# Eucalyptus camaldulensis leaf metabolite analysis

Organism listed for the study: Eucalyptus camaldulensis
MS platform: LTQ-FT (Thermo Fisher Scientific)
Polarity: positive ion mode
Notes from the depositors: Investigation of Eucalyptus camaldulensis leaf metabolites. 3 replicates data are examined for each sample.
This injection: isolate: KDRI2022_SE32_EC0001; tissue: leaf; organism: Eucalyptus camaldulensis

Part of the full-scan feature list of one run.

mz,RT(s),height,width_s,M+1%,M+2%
1124.684,30,7.4e4,10,-,-
609.282,125,5.2e4,182,-,-
1124.685,156,2.3e4,160,-,-
1123.681,194,3.4e4,160,-,-
810.415,300,6.7e4,11,86,-
609.256,303,2.9e4,26,-,-
309.997,303,2.2e4,19,-,-
308.001,306,2.1e4,9,-,-
265.011,308,7.3e4,12,25,17
280.993,308,7.1e4,10,-,-
265.013,308,4.2e4,10,-,-
424.956,308,3.6e4,9,-,-
537.936,308,2.6e4,9,-,-
376.038,308,2.2e4,9,-,-
280.988,308,1.8e4,10,-,-
228.108,309,2.1e4,9,-,-
280.991,309,1.3e4,9,-,-
242.000,311,2.8e4,7,-,-
208.039,311,2.4e4,12,-,-
304.960,312,3.9e4,9,-,-
378.035,313,3.1e4,9,-,-
308.001,316,3.2e4,10,-,-
271.188,316,1.2e4,4,-,-
249.206,318,1.6e4,4,-,-
610.260,318,1.1e4,33,-,-
376.038,319,7.4e4,14,18,87
235.181,319,3.8e4,11,-,-
309.998,319,3.0e4,9,-,-
244.024,319,2.5e4,8,-,-
235.177,319,2.0e4,17,-,-
376.029,319,1.7e4,17,12,69
1101.697,321,2.9e4,8,73,26
249.206,321,2.6e4,8,-,-
810.918,321,2.5e4,22,-,-
322.947,321,1.1e4,8,-,-
365.030,322,1.3e4,6,-,-
235.178,324,1.8e4,17,15,-
235.181,325,4.0e4,13,-,-
380.032,325,2.2e4,9,-,-
287.161,325,1.4e4,4,-,-
379.039,325,1.2e4,14,-,-
377.042,325,1.2e4,9,-,-
271.188,327,2.6e4,9,-,-
607.265,327,1.6e4,11,-,-
320.138,327,1.3e4,8,-,-
1123.680,328,1.6e4,16,60,-
1139.654,330,4.6e4,18,73,-
358.101,330,1.2e4,8,-,-
516.740,331,1.7e4,7,-,-
378.037,331,1.7e4,10,-,-
432.779,331,1.2e4,12,-,-
448.752,331,1.2e4,13,-,-
342.860,333,2.9e4,6,-,-
426.821,333,2.3e4,7,-,-
258.899,333,2.0e4,9,-,-
600.702,333,1.4e4,7,-,-
273.136,333,1.2e4,9,-,-
276.871,335,1.0e4,12,-,-
374.809,337,7.3e4,7,-,-
426.822,337,6.7e4,8,-,-
578.771,337,6.1e4,8,-,-
662.733,337,5.5e4,8,-,-
594.745,337,5.4e4,8,-,-
342.861,337,5.1e4,8,-,-
494.810,337,5.0e4,9,-,-
678.707,337,5.0e4,10,-,-
746.695,337,4.9e4,7,-,-
287.162,337,3.8e4,18,-,-
762.669,337,3.7e4,10,-,-
830.657,337,3.7e4,7,-,-
846.630,337,3.6e4,8,-,-
930.592,337,3.5e4,6,-,-
274.868,337,3.5e4,13,-,-
646.759,337,3.5e4,7,-,-
664.731,337,3.4e4,7,-,-
410.849,337,3.3e4,6,-,-
360.833,337,3.1e4,8,-,-
562.798,337,3.1e4,7,-,-
764.667,337,3.0e4,6,-,-
914.619,337,3.0e4,8,-,-
680.705,337,3.0e4,8,-,-
730.721,337,2.9e4,7,-,-
778.643,337,2.8e4,8,-,-
898.644,337,2.8e4,5,-,-
258.900,337,2.7e4,6,-,-
814.682,337,2.7e4,8,-,-
428.820,337,2.5e4,10,-,-
580.769,337,2.4e4,8,-,-
596.744,337,2.4e4,8,-,-
1141.660,337,1.9e4,16,-,-
748.692,337,1.9e4,8,-,-
442.783,337,1.8e4,10,-,-
326.887,337,1.8e4,7,-,-
647.237,337,1.7e4,15,-,-
376.807,337,1.3e4,5,-,-
714.746,337,1.2e4,8,-,-
526.739,337,1.2e4,10,-,-
610.719,339,5.4e4,11,-,-
694.681,339,4.5e4,10,-,-
528.756,339,4.4e4,10,-,-
